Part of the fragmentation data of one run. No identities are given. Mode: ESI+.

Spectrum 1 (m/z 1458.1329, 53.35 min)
mz=544.7571, ab=22 | mz=571.7024, ab=12 | mz=624.8618, ab=5 | mz=668.7253, ab=37 | mz=695.7172, ab=5 | mz=701.9825, ab=6 | mz=727.8126, ab=100 | mz=754.6843, ab=82 | mz=755.7288, ab=9 | mz=758.9376, ab=4 | mz=768.7979, ab=6 | mz=882.8484, ab=28 | mz=883.8745, ab=33 | mz=884.9587, ab=13 | mz=1394.3182, ab=5 | mz=1397.5040, ab=5 | mz=1442.4824, ab=6 | mz=1443.4877, ab=4

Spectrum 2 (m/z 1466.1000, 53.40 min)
mz=705.8301, ab=2 | mz=706.8448, ab=6 | mz=707.8690, ab=5 | mz=732.8253, ab=88 | mz=733.8240, ab=100 | mz=734.8132, ab=19 | mz=746.8547, ab=15 | mz=747.8513, ab=14 | mz=748.8267, ab=4 | mz=758.8318, ab=6 | mz=759.8555, ab=11 | mz=760.8184, ab=6 | mz=915.9307, ab=3 | mz=916.9199, ab=6 | mz=941.9399, ab=3 | mz=942.9585, ab=7 | mz=943.9226, ab=6 | mz=1406.4282, ab=4

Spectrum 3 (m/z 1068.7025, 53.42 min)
mz=441.4871, ab=2 | mz=464.4836, ab=4 | mz=546.7177, ab=4 | mz=564.7563, ab=26 | mz=582.7667, ab=3 | mz=635.5007, ab=2 | mz=702.8453, ab=2 | mz=727.0089, ab=6 | mz=770.6913, ab=3 | mz=863.6365, ab=9 | mz=888.9143, ab=12 | mz=906.9585, ab=6 | mz=977.8135, ab=9 | mz=1019.5519, ab=2 | mz=1024.0664, ab=2 | mz=1036.2141, ab=5 | mz=1037.1378, ab=18 | mz=1050.9503, ab=100

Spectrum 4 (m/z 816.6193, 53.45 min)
mz=184.2168, ab=46 | mz=562.0946, ab=3 | mz=629.9331, ab=9 | mz=631.0217, ab=21 | mz=631.8320, ab=100 | mz=632.5201, ab=6 | mz=756.7063, ab=2 | mz=758.1331, ab=8 | mz=758.8005, ab=48 | mz=759.4214, ab=3

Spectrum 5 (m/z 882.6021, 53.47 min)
mz=308.2203, ab=100 | mz=309.2048, ab=16 | mz=324.3334, ab=11 | mz=477.5376, ab=12 | mz=504.5774, ab=10 | mz=577.7822, ab=11 | mz=600.5415, ab=9 | mz=616.9000, ab=15 | mz=627.9149, ab=27 | mz=628.6725, ab=10 | mz=696.9313, ab=13 | mz=698.0997, ab=10 | mz=754.9116, ab=13 | mz=822.9022, ab=32 | mz=851.1133, ab=9 | mz=856.9230, ab=16 | mz=865.0538, ab=57 | mz=866.8293, ab=19

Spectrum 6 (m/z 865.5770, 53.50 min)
mz=585.8440, ab=3 | mz=605.7960, ab=4 | mz=680.7941, ab=3 | mz=682.7968, ab=2 | mz=732.7435, ab=20 | mz=733.8279, ab=34 | mz=734.7949, ab=100 | mz=735.6937, ab=4 | mz=807.0518, ab=3 | mz=833.9679, ab=5 | mz=847.9540, ab=5 | mz=848.7092, ab=2

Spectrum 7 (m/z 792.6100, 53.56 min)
mz=184.1279, ab=100 | mz=607.7388, ab=4 | mz=774.8563, ab=15

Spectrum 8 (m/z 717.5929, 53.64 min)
mz=184.0816, ab=100 | mz=699.8030, ab=16

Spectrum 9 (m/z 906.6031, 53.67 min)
mz=313.1265, ab=10 | mz=317.9446, ab=24 | mz=345.3037, ab=17 | mz=349.2123, ab=10 | mz=379.9584, ab=13 | mz=392.4409, ab=16 | mz=429.1569, ab=18 | mz=525.8828, ab=8 | mz=545.2820, ab=10 | mz=562.6716, ab=30 | mz=629.9076, ab=41 | mz=643.5863, ab=19 | mz=684.8325, ab=9 | mz=696.9004, ab=9 | mz=721.4078, ab=25 | mz=843.9257, ab=17 | mz=889.3868, ab=100 | mz=890.0227, ab=34

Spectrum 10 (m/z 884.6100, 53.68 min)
mz=309.3810, ab=22 | mz=504.5691, ab=21 | mz=549.5403, ab=27 | mz=587.8641, ab=26 | mz=603.7719, ab=24 | mz=604.7988, ab=39 | mz=629.9265, ab=21 | mz=690.7667, ab=41 | mz=699.9146, ab=21 | mz=824.7988, ab=51 | mz=825.8580, ab=22 | mz=826.8971, ab=94 | mz=849.8033, ab=37 | mz=852.8571, ab=100 | mz=866.0414, ab=27 | mz=866.9602, ab=99 | mz=867.8003, ab=28 | mz=871.9149, ab=38

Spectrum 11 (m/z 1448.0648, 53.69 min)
mz=691.0408, ab=19 | mz=692.1703, ab=4 | mz=705.0231, ab=6 | mz=716.9589, ab=69 | mz=717.8315, ab=56 | mz=732.7766, ab=100 | mz=733.9020, ab=8 | mz=746.9282, ab=10 | mz=748.0552, ab=10 | mz=758.9655, ab=49 | mz=759.8348, ab=30 | mz=900.1814, ab=5 | mz=915.8866, ab=58 | mz=942.3496, ab=6 | mz=1302.9169, ab=6 | mz=1389.3853, ab=10 | mz=1390.7056, ab=10 | mz=1432.8521, ab=9

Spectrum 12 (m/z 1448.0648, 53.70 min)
mz=574.3671, ab=4 | mz=689.8080, ab=10 | mz=690.7025, ab=25 | mz=704.0284, ab=8 | mz=704.7352, ab=10 | mz=716.6648, ab=99 | mz=717.6421, ab=5 | mz=729.7235, ab=6 | mz=730.9260, ab=6 | mz=732.7687, ab=75 | mz=733.8613, ab=15 | mz=741.8434, ab=6 | mz=746.8884, ab=25 | mz=758.8376, ab=100 | mz=802.0651, ab=8 | mz=873.8995, ab=10 | mz=897.9537, ab=7 | mz=1389.3748, ab=17

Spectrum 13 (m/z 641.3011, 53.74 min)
mz=267.3218, ab=64 | mz=340.1142, ab=22 | mz=621.9081, ab=2 | mz=623.6056, ab=21 | mz=624.4261, ab=100

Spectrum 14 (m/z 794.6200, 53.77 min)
mz=184.1938, ab=100 | mz=185.1582, ab=27 | mz=186.1364, ab=12 | mz=233.2181, ab=2 | mz=611.8115, ab=4 | mz=735.7684, ab=4 | mz=776.0101, ab=2 | mz=776.8636, ab=8

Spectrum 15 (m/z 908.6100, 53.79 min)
mz=323.2603, ab=33 | mz=431.3161, ab=18 | mz=584.8517, ab=100 | mz=585.8610, ab=25 | mz=596.6237, ab=21 | mz=642.0640, ab=42 | mz=642.9561, ab=26 | mz=648.8503, ab=28 | mz=720.1742, ab=21 | mz=746.8556, ab=21 | mz=797.6946, ab=19 | mz=848.9023, ab=16 | mz=850.7740, ab=21 | mz=853.0682, ab=16 | mz=872.9266, ab=41 | mz=876.9774, ab=76 | mz=891.0317, ab=69 | mz=891.9598, ab=32

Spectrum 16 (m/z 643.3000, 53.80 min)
mz=340.1241, ab=4 | mz=341.3363, ab=4 | mz=342.2758, ab=10 | mz=625.3077, ab=15 | mz=626.4338, ab=100 | mz=627.1869, ab=3

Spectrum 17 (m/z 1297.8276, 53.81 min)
mz=538.7816, ab=27 | mz=732.8722, ab=18 | mz=758.8926, ab=100 | mz=759.9203, ab=80 | mz=776.7628, ab=14 | mz=864.7146, ab=26 | mz=977.5315, ab=29 | mz=978.3558, ab=44 | mz=1006.8831, ab=65 | mz=1052.5424, ab=18 | mz=1082.0984, ab=15 | mz=1148.2295, ab=19 | mz=1206.8646, ab=43 | mz=1208.9253, ab=16 | mz=1248.9120, ab=25 | mz=1249.5410, ab=14 | mz=1279.3591, ab=12 | mz=1285.0284, ab=16

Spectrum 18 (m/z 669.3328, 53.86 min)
mz=373.7135, ab=14 | mz=478.0144, ab=15 | mz=482.8195, ab=35 | mz=540.7503, ab=15 | mz=544.8019, ab=69 | mz=545.8238, ab=54 | mz=552.8328, ab=36 | mz=571.7422, ab=79 | mz=611.7564, ab=27 | mz=612.7623, ab=31 | mz=613.7100, ab=68 | mz=625.6656, ab=33 | mz=632.8505, ab=28 | mz=633.9919, ab=19 | mz=650.9711, ab=56 | mz=651.8847, ab=100 | mz=652.6168, ab=58 | mz=653.5714, ab=16

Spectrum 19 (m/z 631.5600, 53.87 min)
mz=274.3350, ab=19 | mz=275.3394, ab=30 | mz=339.4203, ab=9 | mz=340.8247, ab=23 | mz=350.3104, ab=8 | mz=487.7845, ab=7 | mz=529.6591, ab=6 | mz=539.7471, ab=9 | mz=557.8274, ab=54 | mz=573.1682, ab=6 | mz=575.6196, ab=56 | mz=586.0106, ab=9 | mz=595.8800, ab=9 | mz=613.8690, ab=100 | mz=614.7620, ab=90

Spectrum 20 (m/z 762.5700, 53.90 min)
mz=124.9995, ab=2 | mz=184.0731, ab=100 | mz=185.0768, ab=21 | mz=186.0775, ab=22 | mz=187.0810, ab=5

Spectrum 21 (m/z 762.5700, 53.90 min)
mz=184.1815, ab=75 | mz=185.1666, ab=19 | mz=186.1986, ab=17 | mz=577.7378, ab=100 | mz=621.8179, ab=6 | mz=703.7816, ab=3 | mz=719.7863, ab=4 | mz=744.9233, ab=5

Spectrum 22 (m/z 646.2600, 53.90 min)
mz=134.9545, ab=5 | mz=160.0340, ab=6 | mz=184.0733, ab=12 | mz=213.1884, ab=6 | mz=231.7321, ab=5 | mz=256.9865, ab=5 | mz=282.2758, ab=8 | mz=283.2273, ab=25 | mz=286.1537, ab=6 | mz=552.1174, ab=6 | mz=646.2584, ab=100

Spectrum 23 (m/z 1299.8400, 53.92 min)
mz=732.8137, ab=64 | mz=758.4595, ab=76 | mz=759.2366, ab=27 | mz=759.9944, ab=100 | mz=760.9520, ab=26 | mz=972.2759, ab=40 | mz=977.2791, ab=20 | mz=990.8656, ab=40 | mz=1033.2609, ab=29 | mz=1035.0084, ab=22 | mz=1078.2393, ab=50 | mz=1107.0853, ab=29 | mz=1142.1580, ab=47 | mz=1144.1393, ab=21 | mz=1181.1660, ab=20 | mz=1209.0928, ab=64 | mz=1254.9119, ab=31 | mz=1283.4208, ab=50

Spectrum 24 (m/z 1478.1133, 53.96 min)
mz=720.7795, ab=88 | mz=721.3817, ab=3 | mz=732.8707, ab=5 | mz=734.7914, ab=12 | mz=746.8380, ab=4 | mz=758.8143, ab=100 | mz=759.9015, ab=3 | mz=772.8455, ab=17 | mz=903.9211, ab=5 | mz=941.8610, ab=7 | mz=1419.4530, ab=6

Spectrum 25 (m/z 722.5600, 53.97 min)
mz=184.1820, ab=100 | mz=185.1864, ab=18 | mz=186.1477, ab=2 | mz=597.7218, ab=25 | mz=598.7408, ab=10

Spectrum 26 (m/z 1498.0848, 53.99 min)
mz=714.7903, ab=8 | mz=716.9542, ab=6 | mz=732.9148, ab=12 | mz=740.8542, ab=31 | mz=750.1359, ab=5 | mz=755.0330, ab=4 | mz=758.7754, ab=100 | mz=767.0941, ab=6 | mz=773.0192, ab=6 | mz=780.8073, ab=8 | mz=781.8214, ab=13 | mz=783.0193, ab=7 | mz=784.8217, ab=5 | mz=792.9648, ab=5 | mz=924.0844, ab=4 | mz=976.0503, ab=5 | mz=1391.5898, ab=12 | mz=1481.7588, ab=4

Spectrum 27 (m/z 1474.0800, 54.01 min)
mz=714.7732, ab=35 | mz=715.8490, ab=32 | mz=716.8030, ab=62 | mz=728.8674, ab=7 | mz=729.7808, ab=4 | mz=730.9158, ab=4 | mz=732.7117, ab=3 | mz=742.8544, ab=4 | mz=758.7483, ab=100 | mz=759.7936, ab=62 | mz=760.8643, ab=15 | mz=772.8528, ab=14 | mz=773.9181, ab=11 | mz=899.0393, ab=5 | mz=941.9064, ab=5 | mz=943.1564, ab=5 | mz=1414.4493, ab=6 | mz=1415.4442, ab=5

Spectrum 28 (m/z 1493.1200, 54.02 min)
mz=732.7727, ab=53 | mz=733.7811, ab=91 | mz=734.7701, ab=58 | mz=735.7532, ab=8 | mz=746.7941, ab=8 | mz=747.8644, ab=11 | mz=748.8018, ab=9 | mz=758.7968, ab=52 | mz=759.7939, ab=100 | mz=760.7870, ab=67 | mz=761.7810, ab=10 | mz=772.8076, ab=8 | mz=773.8103, ab=14 | mz=774.8179, ab=11 | mz=916.8822, ab=4 | mz=942.9767, ab=6 | mz=943.9143, ab=4 | mz=1433.4021, ab=10

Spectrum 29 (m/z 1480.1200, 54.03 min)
mz=720.8149, ab=79 | mz=721.8307, ab=90 | mz=722.8175, ab=18 | mz=734.8264, ab=11 | mz=735.8333, ab=14 | mz=747.9291, ab=3 | mz=758.8245, ab=86 | mz=759.8345, ab=100 | mz=760.8433, ab=23 | mz=772.8334, ab=11 | mz=773.8760, ab=15 | mz=774.9122, ab=4 | mz=903.9507, ab=4 | mz=904.9009, ab=7 | mz=941.9158, ab=5 | mz=943.0258, ab=7 | mz=1420.3800, ab=9 | mz=1421.4603, ab=5

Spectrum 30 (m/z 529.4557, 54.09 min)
mz=239.9999, ab=7 | mz=262.2848, ab=6 | mz=291.3617, ab=8 | mz=305.3668, ab=12 | mz=329.7180, ab=11 | mz=388.9178, ab=5 | mz=403.7740, ab=6 | mz=409.6736, ab=9 | mz=456.8492, ab=7 | mz=466.6569, ab=10 | mz=472.6532, ab=10 | mz=482.8666, ab=21 | mz=484.3900, ab=6 | mz=493.6906, ab=6 | mz=511.6758, ab=100 | mz=512.5259, ab=67 | mz=520.7059, ab=6 | mz=527.3713, ab=11

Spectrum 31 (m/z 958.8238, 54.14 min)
mz=356.2100, ab=5 | mz=384.0165, ab=5 | mz=466.7943, ab=6 | mz=603.8282, ab=6 | mz=645.7910, ab=6 | mz=710.8734, ab=5 | mz=759.0702, ab=10 | mz=759.8801, ab=11 | mz=800.7968, ab=7 | mz=875.7191, ab=5 | mz=885.8658, ab=6 | mz=898.2823, ab=10 | mz=901.1317, ab=5 | mz=926.8873, ab=100 | mz=928.0436, ab=10 | mz=940.4199, ab=17 | mz=941.2078, ab=30 | mz=942.6660, ab=12

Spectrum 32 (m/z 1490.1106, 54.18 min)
mz=732.7963, ab=95 | mz=733.6773, ab=3 | mz=746.8911, ab=15 | mz=758.7980, ab=100 | mz=759.7600, ab=3 | mz=772.9456, ab=13 | mz=915.9420, ab=5 | mz=942.0233, ab=5 | mz=1431.4794, ab=6

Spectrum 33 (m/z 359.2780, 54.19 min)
mz=117.1006, ab=8 | mz=127.1587, ab=5 | mz=131.1764, ab=4 | mz=135.0338, ab=100 | mz=137.1681, ab=4 | mz=185.2164, ab=7 | mz=189.2133, ab=6 | mz=197.1965, ab=11 | mz=247.2654, ab=64 | mz=268.2085, ab=4 | mz=290.2727, ab=4 | mz=314.3503, ab=3

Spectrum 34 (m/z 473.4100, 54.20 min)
mz=114.1465, ab=4 | mz=117.1163, ab=2 | mz=135.0632, ab=22 | mz=136.0382, ab=10 | mz=137.0458, ab=8 | mz=247.2397, ab=14 | mz=248.2508, ab=16 | mz=359.3336, ab=19 | mz=360.4383, ab=71 | mz=361.4113, ab=100 | mz=362.2853, ab=2 | mz=417.4845, ab=19 | mz=456.2942, ab=5

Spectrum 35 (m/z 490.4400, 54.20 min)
mz=175.2257, ab=3 | mz=206.2411, ab=3 | mz=224.1594, ab=10 | mz=253.1548, ab=3 | mz=336.3221, ab=3 | mz=349.3030, ab=3 | mz=350.7310, ab=4 | mz=356.3510, ab=3 | mz=359.7186, ab=3 | mz=376.4648, ab=3 | mz=418.3491, ab=5 | mz=420.7641, ab=4 | mz=434.4191, ab=14 | mz=444.5130, ab=4 | mz=448.4705, ab=4 | mz=450.0693, ab=3 | mz=455.4146, ab=6 | mz=473.5127, ab=100

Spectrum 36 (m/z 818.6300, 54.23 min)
mz=184.1777, ab=100 | mz=184.9839, ab=6 | mz=605.8994, ab=3 | mz=631.8956, ab=10 | mz=632.9457, ab=7 | mz=633.8923, ab=40 | mz=635.5143, ab=2 | mz=759.9803, ab=4 | mz=760.8942, ab=5 | mz=800.9590, ab=16

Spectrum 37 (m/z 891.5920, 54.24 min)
mz=631.8340, ab=18 | mz=758.8617, ab=15 | mz=759.8264, ab=27 | mz=760.8311, ab=100 | mz=761.7128, ab=2 | mz=860.1216, ab=4 | mz=873.8331, ab=3

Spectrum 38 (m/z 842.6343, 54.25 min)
mz=184.1358, ab=13 | mz=587.7966, ab=3 | mz=655.8243, ab=9 | mz=656.8328, ab=18 | mz=657.8121, ab=100 | mz=658.5576, ab=6 | mz=783.9927, ab=2 | mz=784.8304, ab=6 | mz=825.0082, ab=7 | mz=825.8885, ab=2

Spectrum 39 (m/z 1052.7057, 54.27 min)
mz=530.8077, ab=2 | mz=548.8102, ab=34 | mz=566.7509, ab=5 | mz=710.8378, ab=2 | mz=728.9480, ab=4 | mz=873.0315, ab=7 | mz=890.0835, ab=3 | mz=891.0172, ab=13 | mz=1021.1206, ab=3 | mz=1034.9277, ab=100 | mz=1035.7489, ab=4

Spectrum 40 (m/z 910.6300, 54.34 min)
mz=307.3337, ab=26 | mz=323.2859, ab=7 | mz=340.7672, ab=8 | mz=575.7874, ab=13 | mz=587.8337, ab=7 | mz=603.8204, ab=8 | mz=605.6677, ab=15 | mz=716.8335, ab=100 | mz=724.8199, ab=16 | mz=809.9119, ab=10 | mz=850.8152, ab=9 | mz=852.7587, ab=76 | mz=863.0542, ab=12 | mz=879.0468, ab=35 | mz=892.1040, ab=11 | mz=892.9794, ab=34 | mz=893.9473, ab=16 | mz=902.2614, ab=13

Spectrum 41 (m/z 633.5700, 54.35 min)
mz=134.9716, ab=10 | mz=135.9456, ab=6 | mz=149.1596, ab=9 | mz=151.1545, ab=10 | mz=191.2066, ab=12 | mz=192.1687, ab=8 | mz=263.2951, ab=7 | mz=277.2897, ab=8 | mz=278.3037, ab=8 | mz=292.3638, ab=100 | mz=293.3257, ab=24 | mz=306.3178, ab=7 | mz=347.4177, ab=99 | mz=558.7031, ab=29 | mz=559.7122, ab=45 | mz=576.8207, ab=13 | mz=577.7635, ab=31 | mz=615.8115, ab=21

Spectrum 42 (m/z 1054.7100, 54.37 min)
mz=281.3539, ab=4 | mz=454.2820, ab=3 | mz=548.7616, ab=6 | mz=549.7466, ab=17 | mz=550.8114, ab=17 | mz=568.7972, ab=5 | mz=712.0043, ab=4 | mz=873.9642, ab=4 | mz=875.0535, ab=9 | mz=893.0071, ab=10 | mz=965.0052, ab=3 | mz=973.4595, ab=3 | mz=994.3990, ab=2 | mz=997.2021, ab=2 | mz=1023.3361, ab=5 | mz=1036.9373, ab=100 | mz=1038.0656, ab=8 | mz=1046.5862, ab=3

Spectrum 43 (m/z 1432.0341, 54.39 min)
mz=93.9945, ab=6 | mz=184.0730, ab=32 | mz=211.8954, ab=6 | mz=340.7817, ab=6 | mz=413.0764, ab=6 | mz=445.0812, ab=7 | mz=489.2097, ab=9 | mz=510.5693, ab=6 | mz=575.5011, ab=100 | mz=940.0645, ab=6 | mz=1042.0767, ab=6 | mz=1085.6924, ab=6 | mz=1144.8060, ab=9 | mz=1149.6250, ab=7 | mz=1205.2374, ab=7 | mz=1268.5231, ab=18 | mz=1297.1975, ab=21 | mz=1315.5443, ab=6

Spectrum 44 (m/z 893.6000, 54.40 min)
mz=291.2592, ab=4 | mz=307.2928, ab=2 | mz=627.7895, ab=6 | mz=629.7247, ab=2 | mz=631.6785, ab=4 | mz=633.0186, ab=6 | mz=633.9276, ab=16 | mz=722.7889, ab=3 | mz=760.9272, ab=5 | mz=762.1639, ab=6 | mz=762.9088, ab=7 | mz=792.3201, ab=3 | mz=817.8533, ab=3 | mz=835.9059, ab=8 | mz=858.0906, ab=3 | mz=861.9026, ab=100 | mz=875.9259, ab=16 | mz=876.9609, ab=4

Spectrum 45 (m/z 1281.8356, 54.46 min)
mz=410.3046, ab=8 | mz=412.7723, ab=10 | mz=695.6636, ab=10 | mz=720.7650, ab=12 | mz=727.6190, ab=9 | mz=758.7998, ab=100 | mz=784.9014, ab=10 | mz=816.3672, ab=11 | mz=913.2697, ab=8 | mz=950.0576, ab=9 | mz=962.2999, ab=13 | mz=1022.1089, ab=8 | mz=1042.4541, ab=9 | mz=1199.6230, ab=7 | mz=1224.6777, ab=11 | mz=1257.7947, ab=25 | mz=1263.4702, ab=16 | mz=1264.2034, ab=10

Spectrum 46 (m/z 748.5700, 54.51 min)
mz=184.1061, ab=100 | mz=185.0902, ab=22 | mz=186.1391, ab=8 | mz=359.3944, ab=2 | mz=390.3713, ab=12 | mz=624.7627, ab=7 | mz=730.7189, ab=6

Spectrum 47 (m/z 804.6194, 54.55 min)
mz=184.1033, ab=100 | mz=184.9613, ab=5 | mz=540.6221, ab=4 | mz=591.6077, ab=3 | mz=605.8309, ab=27 | mz=617.7820, ab=3 | mz=618.9626, ab=6 | mz=619.7563, ab=37 | mz=621.7700, ab=11 | mz=663.7942, ab=9 | mz=744.7312, ab=4 | mz=745.7913, ab=63 | mz=746.8657, ab=13 | mz=759.4105, ab=3 | mz=769.9573, ab=3 | mz=772.8599, ab=3 | mz=786.8706, ab=16 | mz=787.7479, ab=3

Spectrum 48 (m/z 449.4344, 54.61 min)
mz=123.1639, ab=25 | mz=137.1587, ab=24 | mz=141.0532, ab=9 | mz=149.1507, ab=8 | mz=151.1856, ab=39 | mz=155.1599, ab=15 | mz=165.2085, ab=27 | mz=169.1431, ab=35 | mz=183.2325, ab=35 | mz=267.3184, ab=100 | mz=296.2043, ab=7 | mz=366.1140, ab=7 | mz=375.6788, ab=32 | mz=378.9024, ab=7 | mz=403.6634, ab=88 | mz=430.7800, ab=12 | mz=432.5205, ab=16

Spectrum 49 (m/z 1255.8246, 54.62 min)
mz=471.8337, ab=34 | mz=657.8986, ab=43 | mz=665.4568, ab=38 | mz=669.6840, ab=38 | mz=672.7972, ab=62 | mz=716.9351, ab=45 | mz=732.9174, ab=52 | mz=746.9836, ab=100 | mz=757.7142, ab=30 | mz=758.8391, ab=68 | mz=794.7850, ab=39 | mz=843.2590, ab=72 | mz=911.4696, ab=33 | mz=1122.3149, ab=31 | mz=1224.4159, ab=35 | mz=1233.4772, ab=27 | mz=1237.5103, ab=42 | mz=1238.3838, ab=89

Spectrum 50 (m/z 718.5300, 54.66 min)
mz=184.1486, ab=100 | mz=185.1481, ab=22 | mz=186.1886, ab=4 | mz=575.7504, ab=12 | mz=576.7377, ab=58 | mz=577.7473, ab=78 | mz=578.7480, ab=3 | mz=699.7808, ab=2

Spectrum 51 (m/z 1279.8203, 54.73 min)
mz=496.8451, ab=8 | mz=586.5709, ab=9 | mz=642.4415, ab=8 | mz=740.8096, ab=10 | mz=758.5538, ab=17 | mz=784.8690, ab=51 | mz=786.1984, ab=12 | mz=798.9645, ab=21 | mz=809.0942, ab=19 | mz=825.9487, ab=18 | mz=881.9003, ab=12 | mz=937.1355, ab=20 | mz=975.0955, ab=9 | mz=987.0897, ab=19 | mz=988.1221, ab=40 | mz=989.0913, ab=100 | mz=1222.3064, ab=9 | mz=1236.8745, ab=9

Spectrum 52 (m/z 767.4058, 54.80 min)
mz=184.1456, ab=10 | mz=625.7441, ab=37 | mz=626.7467, ab=100 | mz=669.6825, ab=3 | mz=750.5222, ab=32

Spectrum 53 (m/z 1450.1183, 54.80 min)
mz=690.8640, ab=3 | mz=692.7378, ab=100 | mz=693.7899, ab=2 | mz=704.8292, ab=2 | mz=706.8459, ab=12 | mz=716.7456, ab=2 | mz=717.8713, ab=2 | mz=733.7726, ab=3 | mz=746.9855, ab=2 | mz=758.8242, ab=75 | mz=759.8301, ab=5 | mz=772.8998, ab=12 | mz=875.9375, ab=3 | mz=941.9554, ab=12 | mz=1391.4949, ab=5

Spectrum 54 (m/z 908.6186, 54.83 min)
mz=284.2056, ab=26 | mz=293.1919, ab=26 | mz=306.2820, ab=27 | mz=349.3947, ab=25 | mz=429.6758, ab=36 | mz=614.8075, ab=26 | mz=625.8150, ab=37 | mz=626.7110, ab=32 | mz=629.7845, ab=29 | mz=632.1353, ab=32 | mz=649.1133, ab=37 | mz=715.0385, ab=28 | mz=730.7422, ab=26 | mz=849.8936, ab=29 | mz=876.7692, ab=74 | mz=882.5863, ab=38 | mz=891.0078, ab=100 | mz=903.8854, ab=29

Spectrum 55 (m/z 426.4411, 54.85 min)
mz=116.0334, ab=21 | mz=173.1297, ab=29 | mz=175.1336, ab=18 | mz=183.1862, ab=17 | mz=277.2379, ab=17 | mz=314.6744, ab=24 | mz=338.1182, ab=25 | mz=339.0491, ab=36 | mz=341.7048, ab=32 | mz=356.6585, ab=100 | mz=364.9523, ab=55 | mz=376.4418, ab=19 | mz=382.8216, ab=40 | mz=383.8390, ab=22 | mz=394.6765, ab=18 | mz=410.7574, ab=57 | mz=411.7180, ab=23

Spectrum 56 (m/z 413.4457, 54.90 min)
mz=123.1111, ab=5 | mz=185.8595, ab=2 | mz=232.1092, ab=3 | mz=287.9226, ab=4 | mz=310.7269, ab=5 | mz=313.3686, ab=11 | mz=338.4082, ab=8 | mz=343.7380, ab=3 | mz=365.2605, ab=3 | mz=366.7223, ab=7 | mz=369.3676, ab=100 | mz=370.4153, ab=4 | mz=375.3851, ab=7 | mz=384.2255, ab=3 | mz=395.4847, ab=52 | mz=396.3949, ab=19 | mz=403.4868, ab=2

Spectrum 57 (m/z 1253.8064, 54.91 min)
mz=298.7268, ab=44 | mz=538.9166, ab=46 | mz=564.9116, ab=31 | mz=694.7202, ab=69 | mz=704.6453, ab=42 | mz=716.9897, ab=100 | mz=758.9125, ab=67 | mz=766.8950, ab=34 | mz=890.2113, ab=91 | mz=984.9290, ab=40 | mz=997.9604, ab=61 | mz=1064.5564, ab=84 | mz=1096.2783, ab=46 | mz=1171.2192, ab=26 | mz=1181.2144, ab=29 | mz=1194.2321, ab=35 | mz=1219.4298, ab=35 | mz=1236.2440, ab=43

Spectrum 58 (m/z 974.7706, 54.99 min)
mz=281.2479, ab=5 | mz=282.2491, ab=3 | mz=309.2786, ab=7 | mz=310.2821, ab=5 | mz=368.3891, ab=9 | mz=383.1412, ab=6 | mz=439.2027, ab=36 | mz=495.2649, ab=100 | mz=551.3274, ab=45 | mz=607.3896, ab=7

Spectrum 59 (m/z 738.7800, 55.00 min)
mz=184.2053, ab=3 | mz=575.8177, ab=2 | mz=597.7217, ab=33 | mz=615.6801, ab=3 | mz=679.6989, ab=100 | mz=693.6879, ab=4 | mz=695.6584, ab=58 | mz=696.4862, ab=4 | mz=720.8274, ab=6

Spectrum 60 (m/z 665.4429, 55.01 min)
mz=515.7654, ab=3 | mz=524.8207, ab=5 | mz=552.6126, ab=13 | mz=553.6224, ab=12 | mz=567.8036, ab=3 | mz=605.7659, ab=7 | mz=606.8054, ab=7 | mz=607.7390, ab=25 | mz=608.6028, ab=81 | mz=609.7051, ab=100 | mz=610.4491, ab=7 | mz=620.8228, ab=8 | mz=629.7788, ab=16 | mz=630.9092, ab=9 | mz=646.3107, ab=4 | mz=647.0066, ab=31 | mz=647.8205, ab=46 | mz=648.8176, ab=13

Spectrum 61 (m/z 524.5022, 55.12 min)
mz=97.1010, ab=47 | mz=106.9159, ab=38 | mz=109.1016, ab=68 | mz=123.1167, ab=75 | mz=184.0731, ab=72 | mz=192.0219, ab=52 | mz=219.9281, ab=38 | mz=235.0900, ab=40 | mz=250.2529, ab=87 | mz=267.2614, ab=38 | mz=268.2628, ab=66 | mz=268.2997, ab=81 | mz=296.3306, ab=55 | mz=315.6831, ab=42 | mz=380.3184, ab=44 | mz=446.3549, ab=40 | mz=466.5287, ab=41 | mz=506.5357, ab=100

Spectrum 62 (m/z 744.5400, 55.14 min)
mz=184.1281, ab=27 | mz=185.1271, ab=4 | mz=601.7628, ab=9 | mz=602.7615, ab=14 | mz=603.7443, ab=100 | mz=604.8016, ab=3

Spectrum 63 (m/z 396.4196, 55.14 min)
mz=111.0525, ab=36 | mz=276.2573, ab=33 | mz=281.3056, ab=49 | mz=287.2587, ab=31 | mz=322.0222, ab=38 | mz=322.7226, ab=31 | mz=339.7265, ab=35 | mz=343.3449, ab=30 | mz=347.7056, ab=27 | mz=353.7070, ab=100 | mz=360.6907, ab=63 | mz=368.7289, ab=27

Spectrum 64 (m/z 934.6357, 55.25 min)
mz=305.1483, ab=21 | mz=324.2491, ab=38 | mz=348.3479, ab=26 | mz=611.7202, ab=22 | mz=629.7711, ab=55 | mz=786.8700, ab=19 | mz=793.9607, ab=22 | mz=806.8594, ab=24 | mz=831.7965, ab=33 | mz=844.8971, ab=19 | mz=875.1168, ab=23 | mz=876.9358, ab=41 | mz=877.7987, ab=20 | mz=899.3112, ab=49 | mz=900.0625, ab=38 | mz=902.9370, ab=100 | mz=916.9177, ab=84 | mz=918.1565, ab=35

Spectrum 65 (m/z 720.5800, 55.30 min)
mz=184.1752, ab=100 | mz=185.1699, ab=18 | mz=186.1525, ab=3 | mz=579.7031, ab=2 | mz=677.6664, ab=15

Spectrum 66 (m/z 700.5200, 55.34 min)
mz=335.3641, ab=13 | mz=336.3770, ab=23 | mz=337.3640, ab=12 | mz=363.7994, ab=2 | mz=364.4188, ab=76 | mz=365.3926, ab=100 | mz=366.4035, ab=49 | mz=390.4048, ab=7 | mz=391.4290, ab=9 | mz=392.4388, ab=6 | mz=559.7818, ab=2 | mz=681.7086, ab=17 | mz=682.7130, ab=33

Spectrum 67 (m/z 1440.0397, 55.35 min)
mz=364.3867, ab=8 | mz=601.7222, ab=100 | mz=602.4667, ab=4 | mz=698.7085, ab=20 | mz=718.8135, ab=2 | mz=719.9047, ab=5 | mz=720.8223, ab=5 | mz=721.9390, ab=3 | mz=742.7018, ab=60 | mz=743.4910, ab=2 | mz=965.1265, ab=12

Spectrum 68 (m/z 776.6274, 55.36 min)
mz=95.0855, ab=2 | mz=97.1013, ab=3 | mz=109.1015, ab=2 | mz=124.9998, ab=3 | mz=184.0730, ab=100 | mz=185.0766, ab=29 | mz=186.0775, ab=28 | mz=187.0809, ab=7

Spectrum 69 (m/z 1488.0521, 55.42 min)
mz=364.3110, ab=9 | mz=698.8280, ab=22 | mz=699.8130, ab=16 | mz=704.9480, ab=9 | mz=716.8030, ab=66 | mz=717.8188, ab=25 | mz=730.8751, ab=16 | mz=731.8019, ab=11 | mz=746.8187, ab=15 | mz=758.8653, ab=8 | mz=772.7947, ab=100 | mz=773.8395, ab=34 | mz=784.9510, ab=13 | mz=786.7891, ab=10 | mz=787.9337, ab=6 | mz=941.9293, ab=19 | mz=956.0435, ab=8 | mz=1014.1725, ab=8

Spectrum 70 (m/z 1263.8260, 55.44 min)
mz=371.8603, ab=52 | mz=540.6042, ab=41 | mz=642.5286, ab=46 | mz=646.9518, ab=100 | mz=647.9564, ab=44 | mz=648.9692, ab=50 | mz=662.7910, ab=37 | mz=752.0092, ab=33 | mz=908.0822, ab=43 | mz=970.1677, ab=45 | mz=971.7557, ab=30 | mz=972.9578, ab=89 | mz=1007.8248, ab=35 | mz=1035.8739, ab=30 | mz=1053.9486, ab=59 | mz=1216.9526, ab=39 | mz=1228.4963, ab=45 | mz=1246.3356, ab=78

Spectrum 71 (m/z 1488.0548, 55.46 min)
mz=364.3590, ab=9 | mz=605.8224, ab=33 | mz=698.6945, ab=85 | mz=699.3308, ab=10 | mz=716.8665, ab=93 | mz=718.8843, ab=21 | mz=719.9274, ab=21 | mz=730.8879, ab=15 | mz=743.0114, ab=27 | mz=746.8970, ab=17 | mz=768.8417, ab=17 | mz=769.8918, ab=18 | mz=772.8324, ab=100 | mz=784.8364, ab=32 | mz=786.8231, ab=14 | mz=790.9412, ab=9 | mz=1013.0551, ab=29 | mz=1429.3950, ab=12

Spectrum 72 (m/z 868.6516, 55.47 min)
mz=184.1781, ab=40 | mz=307.9376, ab=8 | mz=561.7926, ab=8 | mz=587.9648, ab=9 | mz=589.9280, ab=9 | mz=613.6852, ab=17 | mz=673.6870, ab=8 | mz=674.7467, ab=17 | mz=683.9023, ab=43 | mz=787.8793, ab=9 | mz=790.8700, ab=8 | mz=809.0035, ab=10 | mz=809.7626, ab=10 | mz=810.9303, ab=100 | mz=820.0765, ab=12 | mz=836.9608, ab=24 | mz=851.0210, ab=45 | mz=851.9060, ab=16

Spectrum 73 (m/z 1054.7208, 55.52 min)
mz=550.7653, ab=17 | mz=568.7471, ab=100 | mz=730.2563, ab=5 | mz=730.8990, ab=19 | mz=892.1265, ab=7 | mz=892.9266, ab=38 | mz=1037.1372, ab=5

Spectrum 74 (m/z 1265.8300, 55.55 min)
mz=309.3499, ab=100 | mz=310.3802, ab=48 | mz=439.4932, ab=42 | mz=589.5879, ab=31 | mz=648.9766, ab=37 | mz=660.5522, ab=34 | mz=663.7028, ab=47 | mz=682.7189, ab=42 | mz=734.9600, ab=92 | mz=736.2224, ab=34 | mz=768.7960, ab=45 | mz=899.9806, ab=35 | mz=924.8214, ab=75 | mz=929.0542, ab=53 | mz=1058.9315, ab=32 | mz=1226.4133, ab=34 | mz=1248.3367, ab=87 | mz=1251.1901, ab=60

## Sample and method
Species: Homo sapiens
Instrument: LTQ Orbitrap Velos
Run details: method: lipidomics LC-MS/MS positive mode, HSS T3 column, LTQ Orbitrap Velos; time: 48 h; treatment: mock infection; material: primary human airway epithelial cells
Project: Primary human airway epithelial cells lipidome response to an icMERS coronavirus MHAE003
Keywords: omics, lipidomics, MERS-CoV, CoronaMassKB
